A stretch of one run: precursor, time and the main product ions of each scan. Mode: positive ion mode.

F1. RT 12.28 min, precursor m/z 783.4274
1) mz[270.9840] = 10.0
2) mz[273.1782] = 9.7
3) mz[288.9948] = 2.3
4) mz[329.0255] = 5.2
5) mz[555.2170] = 100.0
6) mz[556.2199] = 22.6
7) mz[783.4238] = 45.9

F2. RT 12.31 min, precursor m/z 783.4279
1) mz[270.9839] = 10.6
2) mz[273.1780] = 9.9
3) mz[288.9944] = 2.3
4) mz[329.0253] = 5.6
5) mz[555.2167] = 100.0
6) mz[556.2201] = 24.1
7) mz[557.2163] = 3.7
8) mz[783.4234] = 44.6

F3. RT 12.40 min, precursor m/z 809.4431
1) mz[270.9841] = 17.0
2) mz[273.1779] = 6.0
3) mz[288.9927] = 3.9
4) mz[299.1935] = 10.4
5) mz[329.0246] = 9.5
6) mz[555.2166] = 100.0
7) mz[556.2173] = 11.8
8) mz[581.2319] = 61.1
9) mz[582.2336] = 7.4
10) mz[809.4377] = 69.4

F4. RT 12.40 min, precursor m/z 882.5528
1) mz[109.9476] = 2.1
2) mz[320.2548] = 3.3
3) mz[457.3731] = 35.7
4) mz[473.3676] = 49.2
5) mz[754.6378] = 100.0

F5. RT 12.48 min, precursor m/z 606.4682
1) mz[334.2362] = 14.3
2) mz[348.2484] = 67.7
3) mz[352.2484] = 4.7
4) mz[606.4693] = 100.0

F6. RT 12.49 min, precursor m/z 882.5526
1) mz[320.2545] = 3.9
2) mz[457.3732] = 45.1
3) mz[473.3678] = 62.5
4) mz[754.6373] = 100.0

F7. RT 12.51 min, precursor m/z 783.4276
1) mz[270.9841] = 10.9
2) mz[273.1782] = 8.5
3) mz[288.9944] = 2.4
4) mz[329.0257] = 5.2
5) mz[555.2168] = 100.0
6) mz[556.2200] = 22.4
7) mz[783.4233] = 42.7

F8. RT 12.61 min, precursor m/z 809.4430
1) mz[147.9975] = 2.5
2) mz[270.9847] = 15.6
3) mz[273.1781] = 7.8
4) mz[285.2386] = 2.7
5) mz[288.9943] = 2.6
6) mz[299.1925] = 5.9
7) mz[329.0243] = 11.6
8) mz[450.7011] = 2.4
9) mz[553.1942] = 6.9
10) mz[555.2169] = 100.0
11) mz[555.2903] = 3.1
12) mz[581.2328] = 68.4
13) mz[583.2386] = 7.3
14) mz[620.3943] = 2.4
15) mz[672.4160] = 2.6
16) mz[690.6793] = 2.6
17) mz[800.8063] = 2.5
18) mz[809.4382] = 78.3

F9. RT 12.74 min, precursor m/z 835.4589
1) mz[226.8765] = 2.7
2) mz[254.1785] = 3.0
3) mz[270.9836] = 14.9
4) mz[277.8986] = 3.0
5) mz[297.1783] = 11.3
6) mz[301.2065] = 5.7
7) mz[329.0264] = 13.2
8) mz[331.2276] = 2.9
9) mz[445.1566] = 3.1
10) mz[481.3103] = 4.2
11) mz[491.7071] = 3.1
12) mz[555.2169] = 14.7
13) mz[579.2159] = 50.6
14) mz[581.2267] = 11.4
15) mz[583.2476] = 100.0
16) mz[607.2383] = 6.1
17) mz[676.5420] = 2.7
18) mz[835.4533] = 92.7

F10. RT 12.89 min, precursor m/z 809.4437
1) mz[88.0679] = 2.8
2) mz[162.9672] = 2.8
3) mz[270.9838] = 21.8
4) mz[273.1786] = 11.4
5) mz[288.9933] = 5.0
6) mz[299.1938] = 12.5
7) mz[329.0250] = 9.8
8) mz[453.2734] = 3.2
9) mz[553.1926] = 3.1
10) mz[555.2168] = 100.0
11) mz[556.2127] = 5.9
12) mz[581.2320] = 84.4
13) mz[582.2285] = 4.4
14) mz[583.2431] = 3.4
15) mz[809.4377] = 88.8

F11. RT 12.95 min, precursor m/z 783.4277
1) mz[270.9838] = 10.9
2) mz[273.1779] = 7.0
3) mz[285.2407] = 6.2
4) mz[286.2432] = 4.2
5) mz[288.9937] = 2.8
6) mz[311.2552] = 2.5
7) mz[312.2596] = 2.3
8) mz[329.0256] = 3.4
9) mz[522.4521] = 2.9
10) mz[555.2169] = 100.0
11) mz[783.4234] = 49.0

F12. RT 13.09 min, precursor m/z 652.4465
1) mz[297.2767] = 26.1
2) mz[311.2924] = 24.2
3) mz[325.3067] = 2.1
4) mz[397.1548] = 5.1
5) mz[467.2312] = 36.5
6) mz[537.3093] = 100.0
7) mz[607.3860] = 5.9
8) mz[652.4391] = 2.1

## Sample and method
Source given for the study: environmental samples
MS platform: LTQ Orbitrap Elite
Run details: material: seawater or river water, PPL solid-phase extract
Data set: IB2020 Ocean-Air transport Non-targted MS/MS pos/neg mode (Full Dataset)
